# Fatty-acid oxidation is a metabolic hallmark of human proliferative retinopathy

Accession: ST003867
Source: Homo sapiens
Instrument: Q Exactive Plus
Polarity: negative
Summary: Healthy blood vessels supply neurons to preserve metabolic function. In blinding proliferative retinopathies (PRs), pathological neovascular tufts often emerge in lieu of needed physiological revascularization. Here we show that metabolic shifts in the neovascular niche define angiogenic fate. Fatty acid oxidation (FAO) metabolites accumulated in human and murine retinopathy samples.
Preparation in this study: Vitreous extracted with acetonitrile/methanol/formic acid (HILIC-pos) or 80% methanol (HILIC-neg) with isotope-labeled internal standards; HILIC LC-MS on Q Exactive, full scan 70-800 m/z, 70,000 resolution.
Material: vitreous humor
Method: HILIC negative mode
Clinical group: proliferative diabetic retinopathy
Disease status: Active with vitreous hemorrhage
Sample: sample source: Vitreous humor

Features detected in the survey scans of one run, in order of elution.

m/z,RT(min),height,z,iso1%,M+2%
280.092,3.91,2.6e5,-,-,-
364.979,3.91,2.3e5,-,-,-
474.995,3.91,2.3e5,-,-,-
604.896,3.91,2.1e5,-,-,-
249.976,3.91,1.9e5,-,-,-
332.971,3.91,1.7e5,-,-,-
283.086,3.91,1.6e5,-,-,-
536.312,3.91,1.6e5,-,-,-
526.988,3.91,1.6e5,-,-,-
141.001,3.91,1.5e5,-,-,-
501.299,3.91,1.4e5,-,-,-
558.367,3.91,1.4e5,-,-,-
555.356,3.92,1.1e6,1,31,-
392.993,3.92,4.7e5,-,-,-
557.335,3.92,3.5e5,1,48,-
212.065,3.92,3.3e5,-,-,-
444.985,3.92,2.7e5,-,-,-
111.006,3.92,2.4e5,-,-,-
689.417,3.92,1.8e5,-,-,-
565.340,3.92,1.8e5,-,-,-
515.323,3.92,1.4e6,1,25,-
498.297,3.92,6.6e5,1,13,-
567.355,3.92,5.9e5,1,30,-
425.066,3.92,4.8e5,-,-,-
571.350,3.92,3.7e5,-,-,-
584.382,3.92,3.6e5,-,-,-
241.031,3.92,3.1e5,-,-,-
512.312,3.92,2.8e5,-,-,-
472.281,3.92,2.8e5,-,-,-
522.297,3.92,2.7e5,-,-,-
117.372,3.92,2.6e5,-,-,-
473.265,3.92,2.5e5,-,-,-
583.351,3.92,2.4e5,-,-,-
245.064,3.92,2.3e5,-,-,-
329.128,3.92,2.0e5,-,-,-
540.306,3.92,1.9e5,-,-,-
597.366,3.92,1.9e5,-,-,-
569.335,3.92,1.6e5,-,-,-
313.052,3.93,1.7e6,-,-,-
280.979,3.93,1.0e6,-,-,-
524.312,3.93,8.9e5,1,24,-
198.976,3.93,7.5e5,-,-,-
283.041,3.93,7.4e5,-,-,-
277.005,3.93,3.4e5,-,-,-
231.049,3.93,3.1e5,-,-,-
256.934,3.93,2.7e5,-,-,-
336.037,3.93,2.5e5,-,-,-
395.055,3.93,2.5e5,-,-,-
272.075,3.93,2.5e5,-,-,-
538.327,3.93,2.3e5,-,-,-
499.280,3.93,1.6e5,-,-,-
263.020,3.93,1.5e5,-,-,-
226.037,3.93,1.4e5,-,-,-
174.002,3.93,4.3e5,-,-,-
338.938,3.93,4.1e5,-,-,-
250.968,3.93,2.8e5,-,-,-
393.089,3.93,2.4e5,-,-,-
379.074,3.93,2.4e5,-,-,-
102.957,3.93,1.9e5,-,-,-
394.990,3.93,1.7e5,-,-,-
370.945,3.93,1.6e5,-,-,-
74.962,3.93,1.5e5,-,-,-
341.000,3.94,3.4e5,-,-,-
254.034,3.94,2.4e5,-,-,-
165.042,3.94,1.6e5,-,-,-
310.989,3.94,6.8e5,-,-,-
148.991,3.94,6.2e5,-,-,-
130.051,3.94,3.9e5,-,-,-
286.945,3.94,3.0e5,-,-,-
203.997,3.94,2.8e5,-,-,-
318.953,3.94,2.6e5,-,-,-
423.003,3.94,2.4e5,-,-,-
288.942,3.94,2.1e5,-,-,-
226.924,3.94,2.0e5,-,-,-
174.931,3.94,1.8e5,-,-,-
340.935,3.94,1.6e5,-,-,-
258.997,3.94,7.4e5,-,-,-
316.956,3.94,4.7e5,-,-,-
228.986,3.94,3.7e5,-,-,-
320.859,3.94,2.9e5,-,-,-
368.948,3.94,2.8e5,-,-,-
214.082,3.94,2.5e5,-,-,-
371.011,3.94,1.8e5,-,-,-
398.959,3.94,1.7e5,-,-,-
150.887,3.95,1.6e6,-,-,-
126.019,3.95,1.6e6,-,-,-
264.897,3.95,3.6e5,-,-,-
262.900,3.95,3.0e5,-,-,-
335.080,3.95,2.8e5,-,-,-
260.994,3.95,2.5e5,-,-,-
163.025,3.95,1.8e5,-,-,-
197.808,3.95,1.1e6,-,-,-
74.025,3.95,7.7e5,-,-,-
132.996,3.95,7.5e5,-,-,-
199.805,3.95,5.8e5,-,-,-
177.023,3.95,5.4e5,-,-,-
210.089,3.95,3.7e5,-,-,-
257.819,3.95,2.9e5,-,-,-
203.020,3.95,2.8e5,-,-,-
288.986,3.95,2.8e5,-,-,-
135.895,3.95,2.4e5,-,-,-
134.061,3.95,2.0e5,-,-,-
376.911,3.95,1.9e5,-,-,-
346.901,3.95,1.8e5,-,-,-
247.014,3.95,1.7e5,-,-,-
254.080,3.96,1.4e6,-,-,-
202.072,3.96,1.4e6,-,-,-
205.017,3.96,1.2e6,-,-,-
195.811,3.96,8.1e5,-,-,-
145.014,3.96,7.9e5,-,-,-
263.104,3.96,6.8e5,-,-,-
204.088,3.96,6.0e5,-,-,-
163.061,3.96,6.0e5,-,-,-
206.939,3.96,4.9e5,-,-,-
322.856,3.96,4.5e5,-,-,-
88.040,3.96,3.6e5,-,-,-
213.006,3.96,2.8e5,-,-,-
98.025,3.96,2.5e5,-,-,-
86.000,3.96,1.8e5,-,-,-
87.009,3.96,1.7e6,-,-,-
161.046,3.96,1.4e6,-,-,-
193.018,3.96,1.2e6,-,-,-
209.057,3.96,9.3e5,-,-,-
196.037,3.96,2.9e5,-,-,-
502.633,3.96,2.8e5,-,-,-
99.009,3.96,2.6e5,-,-,-
215.140,3.96,2.1e5,-,-,-
468.327,3.97,7.2e5,1,40,-
204.942,3.97,7.1e5,-,-,-
136.892,3.97,6.9e5,-,-,-
303.072,3.97,5.3e5,-,-,-
442.677,3.97,3.4e5,-,-,-
125.001,3.97,3.3e5,-,-,-
386.716,3.97,3.0e5,-,-,-
446.671,3.97,2.4e5,-,-,-
191.020,3.97,2.4e5,-,-,-
129.019,3.97,1.6e6,-,-,-
117.056,3.97,1.0e6,-,-,-
328.757,3.97,6.5e5,-,-,-
174.017,3.97,5.0e5,-,-,-
256.077,3.97,4.4e5,-,-,-
255.822,3.97,2.8e5,-,-,-
330.754,3.97,2.5e5,-,-,-
71.014,3.98,5.3e5,-,-,-
250.075,3.98,2.2e5,-,-,-
500.636,3.98,1.9e5,-,-,-
158.046,3.98,1.7e5,-,-,-
326.760,3.98,8.2e5,-,-,-
444.674,3.98,4.1e5,-,-,-
504.630,3.98,1.9e5,-,-,-
384.719,3.99,4.1e5,-,-,-
309.082,3.99,2.0e5,-,-,-
190.072,3.99,5.3e5,-,-,-
220.029,3.99,4.4e5,-,-,-
324.763,3.99,4.1e5,-,-,-
347.172,3.99,3.7e5,-,-,-
224.947,3.99,2.7e5,-,-,-
214.836,3.99,2.7e5,-,-,-
191.045,3.99,2.1e5,-,-,-
88.040,3.99,2.0e5,-,-,-
213.998,3.99,1.9e5,-,-,-
359.135,3.99,1.9e5,-,-,-
208.845,4.00,1.5e6,-,-,-
149.046,4.00,1.2e6,-,-,-
376.967,4.00,8.2e5,-,-,-
272.795,4.00,7.5e5,-,-,-
174.077,4.00,6.2e5,-,-,-
100.040,4.00,5.2e5,-,-,-
262.945,4.00,4.7e5,-,-,-
150.023,4.00,3.8e5,-,-,-
228.965,4.00,3.5e5,-,-,-
143.035,4.00,3.0e5,-,-,-
201.989,4.00,2.4e5,-,-,-
147.030,4.00,2.3e5,-,-,-
231.099,4.00,2.2e5,-,-,-
197.029,4.00,2.1e5,-,-,-
162.023,4.00,1.8e5,-,-,-
250.037,4.00,1.4e5,-,-,-
212.839,4.00,9.9e5,-,-,-
270.976,4.00,5.5e5,-,-,-
240.984,4.00,3.9e5,-,-,-
415.074,4.00,3.5e5,-,-,-
337.096,4.00,1.9e5,-,-,-
421.030,4.00,1.8e5,-,-,-
86.714,4.00,1.6e5,-,-,-
247.094,4.01,2.4e5,-,-,-
251.023,4.01,2.2e5,-,-,-
263.846,4.01,2.1e5,-,-,-
429.089,4.01,1.9e5,-,-,-
83.014,4.01,1.8e5,-,-,-
242.176,4.01,1.7e5,-,-,-
274.792,4.01,1.7e5,-,-,-
154.881,4.01,1.5e6,-,-,-
305.945,4.01,5.2e5,-,-,-
306.943,4.01,5.1e5,-,-,-
227.968,4.01,3.8e5,-,-,-
144.870,4.01,3.1e5,-,-,-
209.081,4.01,2.8e5,-,-,-
181.018,4.01,2.8e5,-,-,-
167.013,4.01,2.2e5,-,-,-
206.935,4.01,2.1e5,-,-,-
388.713,4.01,1.7e5,-,-,-
140.976,4.01,6.9e5,-,-,-
236.572,4.01,2.0e5,-,-,-
256.094,4.01,1.8e5,-,-,-
435.046,4.01,1.5e5,-,-,-
290.089,4.01,1.5e5,-,-,-
171.041,4.02,2.3e5,-,-,-
258.890,4.02,2.2e5,-,-,-
85.362,4.02,1.8e5,-,-,-
322.957,4.02,1.8e5,-,-,-
115.021,4.02,1.5e5,-,-,-
276.018,4.02,1.5e5,-,-,-
341.001,4.02,9.0e5,-,-,-
310.902,4.02,8.4e5,-,-,-
154.947,4.02,8.3e5,-,-,-
292.892,4.02,7.4e5,-,-,-
286.935,4.02,7.4e5,-,-,-
318.962,4.02,6.3e5,1,12,-
280.979,4.02,5.9e5,-,-,-
385.126,4.02,3.0e5,-,-,-
149.991,4.02,2.1e5,-,-,-
293.891,4.02,2.0e5,-,-,-
378.929,4.02,2.0e5,-,-,-
340.923,4.02,1.5e5,-,-,-
424.880,4.02,1.4e5,-,-,-
133.051,4.03,1.0e6,-,-,-
99.227,4.03,1.9e5,-,-,-
145.931,4.03,1.7e5,-,-,-
260.887,4.03,1.6e5,-,-,-
130.981,4.03,1.4e5,-,-,-
216.088,4.03,4.3e5,-,-,-
205.887,4.03,3.2e5,-,-,-
370.869,4.03,2.3e5,-,-,-
230.115,4.03,2.2e5,-,-,-
87.210,4.03,2.1e5,-,-,-
311.902,4.03,1.8e5,-,-,-
90.896,4.03,1.8e5,-,-,-
187.073,4.04,1.3e6,-,-,-
300.040,4.04,1.1e6,-,-,-
203.067,4.04,4.1e5,-,-,-
245.078,4.04,4.1e5,-,-,-
150.049,4.04,2.3e5,-,-,-
156.878,4.04,2.0e5,-,-,-
328.923,4.04,1.4e5,-,-,-
198.935,4.04,4.7e5,-,-,-
188.986,4.04,4.4e5,-,-,-
130.902,4.04,2.8e5,-,-,-
146.867,4.04,2.6e5,-,-,-
418.978,4.04,1.6e5,-,-,-
93.997,4.04,1.6e5,-,-,-
361.939,4.04,1.3e5,-,-,-
140.976,4.05,1.1e6,-,-,-
225.088,4.05,1.4e5,-,-,-
253.935,4.05,1.9e5,-,-,-
308.935,4.05,1.5e5,-,-,-
70.946,4.05,9.3e5,-,-,-
72.943,4.05,8.0e5,-,-,-
169.062,4.05,7.4e5,-,-,-
195.976,4.05,5.9e5,-,-,-
200.932,4.05,5.5e5,-,-,-
144.970,4.05,3.7e5,-,-,-
125.946,4.05,3.2e5,-,-,-
197.973,4.05,3.2e5,-,-,-
145.062,4.05,2.9e5,-,-,-
246.940,4.05,2.7e5,-,-,-
187.973,4.05,1.4e5,-,-,-
142.973,4.06,1.1e6,-,-,-
89.970,4.06,4.4e5,-,-,-
128.905,4.06,3.3e5,-,-,-
202.929,4.06,3.0e5,-,-,-
90.993,4.06,1.4e5,-,-,-
127.943,4.06,1.4e5,-,-,-
106.923,4.06,1.8e5,-,-,-
155.947,4.06,1.7e5,-,-,-
87.973,4.07,6.8e5,-,-,-
193.979,4.07,4.3e5,-,-,-
123.949,4.07,3.0e5,-,-,-
74.940,4.07,1.8e5,-,-,-
310.912,4.07,1.6e5,-,-,-
133.051,4.07,1.4e6,1,7,-
186.974,4.07,8.2e5,-,-,-
92.931,4.07,5.1e5,-,-,-
312.908,4.07,3.9e5,1,26,43
94.928,4.07,3.5e5,-,-,-
270.898,4.07,2.3e5,-,-,-
472.255,4.07,1.9e5,-,-,-
156.944,4.07,1.4e5,-,-,-
154.947,4.08,1.6e6,-,-,-
214.969,4.08,6.6e5,-,-,-
173.958,4.08,5.4e5,-,-,-
233.924,4.08,4.5e5,1,8,-
268.901,4.08,4.2e5,-,-,-
252.942,4.08,3.5e5,-,-,-
203.890,4.08,2.8e5,-,-,-
292.946,4.08,2.2e5,-,-,-
207.884,4.08,1.9e5,-,-,-
306.938,4.08,1.7e5,-,-,-
332.916,4.08,1.4e5,-,-,-
258.921,4.08,3.2e5,-,-,-
152.996,4.08,2.5e5,-,-,-
236.060,4.08,1.4e5,-,-,-
250.945,4.08,8.0e5,-,-,-
190.924,4.08,5.8e5,-,-,-
215.067,4.08,2.1e5,-,-,-
276.932,4.08,1.8e5,-,-,-
126.020,4.09,1.2e6,-,-,-
103.040,4.09,1.0e6,1,4,-
234.921,4.09,3.1e5,-,-,-
92.932,4.09,1.9e5,-,-,-
198.955,4.10,2.4e5,-,-,-
192.921,4.10,2.3e5,-,-,-
217.083,4.10,1.5e6,1,10,-
174.955,4.10,4.3e5,-,-,-
470.257,4.10,3.9e5,-,-,-
444.242,4.10,3.5e5,-,-,-
330.919,4.10,3.5e5,-,-,-
139.051,4.10,3.4e5,-,-,-
418.226,4.10,1.4e5,-,-,-
74.025,4.11,8.3e5,-,-,-
73.029,4.11,2.1e5,-,-,-
84.045,4.11,2.1e5,-,-,-
250.037,4.11,1.7e5,-,-,-
208.945,4.11,1.5e5,-,-,-
130.889,4.11,8.2e5,1,16,48
212.928,4.11,5.3e5,-,-,-
280.086,4.11,3.8e5,-,-,-
513.299,4.11,2.3e5,-,-,-
212.065,4.11,2.1e5,-,-,-
363.166,4.11,1.7e5,-,-,-
325.019,4.12,6.5e5,-,-,-
503.279,4.12,1.9e5,-,-,-
446.239,4.12,1.3e5,-,-,-
128.892,4.12,8.3e5,-,-,-
185.057,4.12,6.1e5,-,-,-
98.025,4.12,3.6e5,-,-,-
199.038,4.12,2.4e5,-,-,-
232.083,4.12,1.9e5,-,-,-
446.671,4.12,1.5e5,-,-,-
163.061,4.12,1.0e6,-,-,-
248.040,4.12,5.9e5,-,-,-
121.030,4.12,4.5e5,-,-,-
463.265,4.12,2.0e5,-,-,-
127.001,4.13,9.5e5,-,-,-
217.030,4.13,6.1e5,-,-,-
147.066,4.13,5.7e5,-,-,-
327.015,4.13,3.0e5,-,-,-
70.289,4.13,1.5e5,-,-,-
164.072,4.13,1.4e5,-,-,-
229.030,4.13,1.4e5,-,-,-
215.033,4.13,1.7e6,-,-,-
129.019,4.13,1.0e6,-,-,-
210.974,4.13,3.6e5,-,-,-
134.895,4.14,1.3e6,-,-,-
288.909,4.14,1.2e6,-,-,-
116.072,4.14,1.1e6,-,-,-
222.950,4.14,9.6e5,-,-,-
287.911,4.14,4.0e5,-,-,-
251.035,4.14,2.5e5,-,-,-
130.957,4.14,2.5e5,-,-,-
300.928,4.14,2.4e5,-,-,-
289.908,4.14,1.7e5,-,-,-
162.839,4.14,9.3e5,-,-,-
160.842,4.14,9.2e5,-,-,-
128.999,4.14,4.1e5,-,-,-
173.093,4.14,4.0e5,-,-,-
224.947,4.14,3.8e5,-,-,-
384.719,4.14,2.3e5,-,-,-
442.677,4.14,2.2e5,-,-,-
192.959,4.14,2.1e5,-,-,-
341.031,4.14,1.7e5,-,-,-
308.081,4.14,1.6e5,-,-,-
364.889,4.14,1.5e5,-,-,-
262.075,4.14,1.5e5,-,-,-
105.019,4.14,1.5e5,-,-,-
132.954,4.14,1.5e5,-,-,-
500.636,4.15,1.4e5,-,-,-
127.001,4.15,1.5e6,-,-,-
100.497,4.15,2.8e5,-,-,-
199.805,4.15,4.9e5,-,-,-
233.078,4.15,4.6e5,1,6,-
212.064,4.15,3.2e5,-,-,-
98.967,4.15,1.9e5,-,-,-
301.057,4.15,1.4e5,-,-,-
134.895,4.16,1.7e6,-,-,-
173.057,4.16,1.7e6,-,-,-
189.088,4.16,1.4e6,1,7,6
209.067,4.16,1.4e6,1,7,-
176.056,4.16,1.1e6,1,8,-
160.062,4.16,1.0e6,-,-,-
267.110,4.16,9.8e5,1,13,-
197.808,4.16,9.5e5,-,-,-
143.021,4.16,9.3e5,-,-,-
142.051,4.16,8.0e5,-,-,-
173.009,4.16,7.4e5,1,11,-
195.811,4.16,7.1e5,-,-,-
145.014,4.16,7.1e5,-,-,-
159.078,4.16,5.9e5,-,-,-
136.892,4.16,5.9e5,-,-,-
96.970,4.16,4.6e5,-,-,-
